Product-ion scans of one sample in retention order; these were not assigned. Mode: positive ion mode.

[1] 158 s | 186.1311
163.1141 100
186.1297 50
181.1231 20
127.0945 14
179.9908 8
164.0569 8
145.1076 8
162.0034 7
168.1080 6
175.0848 6
125.9721 5
75.0258 5
125.9880 5
163.0728 5
153.0163 5
165.1219 5
166.9868 5
102.9620 4
143.9985 4
114.9742 4
164.0361 4
135.0797 4
163.0106 3
162.9900 2

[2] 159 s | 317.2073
317.2080 100
146.0444 63
145.0618 21
205.0813 14
159.0753 13
204.0834 9
144.0622 8
160.0632 7
158.0798 7
128.0354 7
271.2001 4
254.1733 4
102.0565 3
86.0222 3
186.0501 3
315.1124 3
214.1839 3
88.0382 2
149.0610 2
252.1550 2
297.0946 2
313.0170 2
231.1583 2
112.9935 2
207.0917 2
160.9748 2
188.0512 2
192.9091 2

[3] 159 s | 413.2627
413.2633 100
254.2111 75
142.0857 35
255.2133 15
241.1183 8
144.0669 6
143.0871 3
301.1434 2

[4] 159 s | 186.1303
163.1133 100
186.1322 48
145.1023 25
181.1269 23
182.1264 15
127.0950 12
161.9685 11
163.9390 11
144.9942 10
174.9552 9
141.0879 9
117.0708 8
89.0469 8
119.9741 8
136.9539 7
140.9958 6
99.0623 6
164.1115 6
181.9493 6
179.9553 5

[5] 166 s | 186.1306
163.1151 100
186.1289 43
181.1268 24
164.1150 23
127.0932 14
145.1058 14
128.0683 10
89.0433 9
142.0860 9
158.9860 9
177.0157 8
181.1024 8
75.0276 8
100.0741 7
99.9861 7
161.9686 5
181.9523 5
128.0971 5
169.0270 5
147.0835 5

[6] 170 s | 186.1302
163.1138 100
186.1303 48
181.1252 28
145.1035 26
181.9523 15
164.1201 11
98.9764 11
84.9554 10
111.0513 10
136.9473 10
139.9925 9
75.0257 9
127.0924 8
125.0609 8
101.0329 8
156.9826 8
142.0861 7
146.1050 7
182.1305 7
102.9680 7
125.0283 7
159.0030 7
163.0121 5

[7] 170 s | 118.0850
118.0845 100
118.1246 12
116.9691 10
117.9101 10
117.0239 9
118.1378 9

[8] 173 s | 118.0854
118.0862 100
104.0239 16

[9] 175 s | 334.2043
334.2036 100
176.0721 20
222.0791 19
162.0578 13
88.0387 8
133.0300 7
288.1958 6
128.0734 4
223.0823 3
114.0518 2
177.0776 2
227.2034 1
302.9600 1
135.0270 1
289.1969 1
240.1900 1
125.9176 1
110.0615 1
174.0027 1
190.1439 1
261.0719 1
252.8950 1
129.0735 1
225.0421 1
297.1400 1
116.0686 1
205.0463 1
227.9796 1

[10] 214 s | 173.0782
173.0771 100
149.9409 16
150.0132 11
131.9842 4
166.0002 4
153.9632 4
161.0665 4
131.0303 3
151.0165 3
130.9971 3
120.9617 3
124.0422 3
131.9240 3

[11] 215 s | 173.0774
173.0771 100
150.0138 13
131.9326 9
167.9491 8
132.0038 8
121.0025 6
167.9863 5
122.0193 5
168.0233 4
140.9748 4
120.9807 4
148.9437 3
155.9733 3
167.0273 3
171.0145 3
154.1194 2
149.9474 2
117.0696 2

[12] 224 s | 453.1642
453.1697 100
224.9331 17
344.9218 17
396.3731 16
401.0148 15
223.2454 15
229.0667 14
309.0411 14
371.1210 14
311.2599 13
347.6931 13
252.8615 12
363.0590 12
381.8326 12
417.5026 12
119.0844 11
179.0090 11
326.8811 11
394.8462 11
324.0053 11
373.0652 11
315.0825 10
322.9250 10
383.2151 10
198.0498 9
403.8308 9
433.1969 9
405.2335 8

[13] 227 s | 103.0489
88.0224 100
97.0280 49
79.0161 33
100.0323 5
103.0492 4
84.9577 3

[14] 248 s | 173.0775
173.0750 100
150.0140 28
149.9384 15
122.0170 9
132.0009 8
131.9304 6
130.0620 4
149.9587 4
114.9478 4
140.0328 4
154.9655 3

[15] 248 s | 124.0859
124.0856 100
88.0206 12
97.0239 12

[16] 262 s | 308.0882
285.0738 100
303.0826 69
286.0768 52
306.1580 21
267.0580 19
260.9642 18
287.0695 18
244.9662 17
91.0512 16
237.1121 16
140.0371 15
144.0681 15
81.0687 15
77.0404 14
202.9981 13
254.2298 13
151.0308 13
292.0979 13
205.0912 12
271.1277 12
280.9735 12
288.0846 12
93.0664 12
95.0329 12
128.0602 11
204.9800 11
200.9007 11
160.0274 10

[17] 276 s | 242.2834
242.2814 100
134.0236 16
203.9770 13
195.9998 8
225.0129 8
131.0005 6
228.1042 6
236.9982 5
193.0362 4

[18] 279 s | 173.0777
173.0773 100
149.9401 32
150.0125 20
154.9609 5
75.0399 4
150.0605 4
132.9273 4
167.9554 4
138.9640 3
151.9330 3
95.0845 3

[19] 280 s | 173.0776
173.0749 100
150.0130 27
170.9062 14
167.9494 10
131.9263 9
144.0100 8
151.9408 8
96.0388 7
149.9375 7

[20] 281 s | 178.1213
178.1204 100
119.0486 18
167.0209 9
116.0019 7
161.0659 7
159.0043 6
140.9968 5

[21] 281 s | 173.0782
173.0774 100
150.0151 22
149.9378 14
131.9277 9
102.8784 7
145.0967 5
130.9088 5
143.9997 5
159.9882 4
154.9629 4
125.9810 3

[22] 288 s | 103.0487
88.0227 100
97.0281 63
79.0186 50
103.0490 10
97.9869 7
100.0348 7
88.9058 4

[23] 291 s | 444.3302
444.3336 100
160.0607 64
272.1912 38
220.0802 22
335.0216 12
361.1875 10
253.1474 10
222.0859 9
367.0648 9
399.8927 9
262.0163 8
402.7834 8
102.0557 8
296.3264 8
286.1835 8
319.0472 8
206.9305 7
332.1959 7
346.2369 7
424.0300 7
442.2685 7
272.1528 7
300.8845 7
252.9420 6
357.8934 6
382.9681 6
414.8638 6
420.8041 6

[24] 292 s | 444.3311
444.3324 100
160.0598 26
272.1906 20
387.0298 7
384.7224 7
425.0617 7
426.3890 7
80.9474 6
358.9154 6
220.0847 5
225.1116 5
335.9934 5
257.9901 5
334.9904 5
280.8453 5
324.8592 5
174.0739 5
318.9734 5
332.1957 5
418.8549 5
433.0240 5
333.2049 5
83.0865 4
203.0639 4
250.9392 4
318.0258 4
382.8026 4
161.0652 4

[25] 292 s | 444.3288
444.3279 100
272.1852 69
160.0600 68
220.0771 20
310.9742 17
360.0581 16
347.9311 15
325.8866 13
161.0558 12
387.9330 12
312.9968 11
420.1897 11
362.9015 10
160.0341 10
315.1239 10
378.9346 10
442.3252 10
194.0140 9
211.1442 9
379.0209 9
232.9402 8
380.9526 8
368.9519 7
399.2448 7
401.7522 7
174.0708 7
325.7828 6
328.9589 6

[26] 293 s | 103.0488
88.0232 100
97.0284 52
79.0179 15
103.0507 11
100.0305 10
87.8826 5
80.0151 4

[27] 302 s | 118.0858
118.0846 100
76.0334 9

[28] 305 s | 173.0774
173.0786 100
149.9392 17
150.0140 14
167.9468 8
130.0584 5
164.9582 4
86.0973 4
162.0479 4
133.9274 4
146.9919 3
156.1379 3

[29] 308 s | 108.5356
104.0154 100
79.0166 60
86.9938 60
95.0078 49
96.0094 44
99.9457 36

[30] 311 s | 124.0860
124.0872 100
124.0382 49
123.0910 19
123.0576 14

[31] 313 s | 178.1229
178.1246 100
135.9244 13
173.9879 13
130.9991 9
148.9724 9
119.0483 7
167.9749 6

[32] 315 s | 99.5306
87.0034 100
97.0266 63
96.0071 52
97.9279 50

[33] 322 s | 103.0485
88.0221 100
97.0274 62
79.0170 54
91.0269 14
78.9758 11
100.0308 8
103.0459 8

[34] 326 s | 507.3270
507.3296 100
459.1182 9
468.9196 8
371.4354 7
178.1234 7
456.1036 7
259.1185 7
379.9310 6
442.8015 6
452.5046 6
387.9765 6
438.0963 6
424.3510 6
257.9872 6
411.0415 6
139.0798 5
252.7522 5
309.2612 5
346.9998 5
459.4372 5
238.9600 5
294.8135 5
410.9759 5
426.0768 5
227.0514 5
362.7798 5
84.9600 4
410.8829 4

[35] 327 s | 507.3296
507.3297 100
381.1866 10
410.0754 7
478.8359 7
191.0635 6
199.9688 6
320.9114 6
290.9736 5
412.8101 5
447.2891 5
408.8704 5
410.0195 5
467.1980 5
307.9370 4
315.9391 4
437.8853 4
341.9276 4
421.2249 4
304.9882 4
213.0598 4
216.9021 4
388.2890 4
418.9658 3
452.8087 3
386.8427 3
389.9037 3
443.8191 3

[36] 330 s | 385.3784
324.3260 100
385.3739 46
325.3285 36
351.8810 7
162.9472 7
123.1170 6
287.0283 6
313.9289 6
360.0936 6
267.2707 6
99.1146 6
85.0897 6
198.0486 6
332.2126 5
99.9866 5
243.9280 5
295.1121 5
298.9091 5
307.0459 5
204.0962 5
256.9875 5
383.2054 5
325.0140 4
328.7596 4
201.8030 4
222.9603 4
331.9892 4
249.0487 4

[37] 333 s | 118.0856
118.0865 100
96.5171 15

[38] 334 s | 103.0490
88.0224 100
97.0278 23
79.0185 19
91.0277 3
89.0260 3
100.0343 3

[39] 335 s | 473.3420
473.3450 100
426.3698 5
412.8941 5
120.0841 4
309.2087 4
390.2248 4
455.2217 4
214.9131 4
225.9412 4
268.9352 4
443.1393 4
202.1019 3
381.7771 3
314.3369 3
80.9486 3
121.9607 3
308.9458 3
394.8121 3
390.7422 3
258.9205 3
266.8541 3
282.9008 3
323.8615 3
376.7907 3
382.9311 3
415.8239 3
292.8322 3
359.2144 3

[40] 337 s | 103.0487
88.0228 100
97.0283 47
79.0177 41
100.0308 17
103.0465 7
90.9418 5
100.0064 3
100.9582 3

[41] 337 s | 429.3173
429.3153 100
348.9289 17
399.0656 16
334.3939 15
380.8682 14
243.0906 13
335.1847 13
348.8430 13
230.9978 13
376.8328 13
338.7909 12
227.9469 11
256.8962 11
168.9061 11
338.1930 10
163.0503 9
332.2110 8
365.7906 8
405.8481 8
411.3305 7
378.7815 5

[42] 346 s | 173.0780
173.0781 100
149.9390 22
132.0017 20
143.9973 12
92.9654 10
150.0133 9
167.9490 9
141.9512 7
131.9259 5

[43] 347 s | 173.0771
173.0775 100
149.9391 12
113.9427 6
154.9572 5
166.9959 5
131.9290 4
151.9429 3
148.9689 3
132.9299 2

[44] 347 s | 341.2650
341.2669 100
265.1341 12
148.8947 10
326.2728 10
123.0212 9
195.0140 9
245.0403 9
256.8789 8
230.1412 7
339.2545 7
105.0318 7
262.9104 7
278.8600 7
339.1617 7

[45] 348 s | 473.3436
473.3460 100
395.4756 14
413.9985 11
357.9105 10
85.0982 9
347.9884 8
186.0179 8
412.9757 7
302.9110 7
314.8749 7
442.0295 6
464.3187 6
397.0534 6
327.1087 6
408.9643 6
183.1435 6
334.9991 6
365.2416 6
408.8443 6
417.1010 6
419.7056 6
361.0026 5
455.3304 5
467.8362 5
406.9648 5
471.2790 5
385.2591 5
434.8923 5

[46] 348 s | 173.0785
173.0772 100
149.9344 13
131.9278 12
169.9476 7
153.0652 7
150.0131 6
133.9299 5
153.9524 5
148.9751 4
150.9557 3

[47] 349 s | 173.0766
173.0777 100
131.9292 17
149.9450 14
90.9039 10
150.0133 9
157.9961 8

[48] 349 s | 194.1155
194.1155 100
135.0432 48
164.9863 12
190.0626 12
159.0070 9
188.9565 7
150.9345 5

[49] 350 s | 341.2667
341.2664 100
303.2043 12
134.9633 9
141.9980 9
84.0414 8
301.0739 8
331.2195 8
195.0078 7
273.1015 7
167.0404 6
250.0221 6
264.8670 6
332.2262 6
234.0862 5
272.9177 5
193.9186 5
305.0664 5

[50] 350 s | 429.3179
429.3181 100
242.9674 11
95.0850 11
287.2177 10
329.0074 10
427.3116 10
173.0028 9
337.7802 9
359.9161 9
317.0791 8
331.1531 8
360.9676 8
390.0444 8
387.2371 8
158.9630 8
295.9910 8
250.9822 7
362.8729 7
178.9333 7
258.9264 6
409.1706 6
427.1438 6
335.1300 6
346.8443 6
353.1582 5
214.9148 5
393.2990 5

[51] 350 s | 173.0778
173.0776 100
149.9384 11
131.9285 8
170.0076 6
148.9707 6
146.9941 6
149.0129 5
150.0088 4
84.9574 3
130.0613 2

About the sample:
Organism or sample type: Mus musculus
Acquired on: maXis
Dataset: CalTech murine model autism study
Tags: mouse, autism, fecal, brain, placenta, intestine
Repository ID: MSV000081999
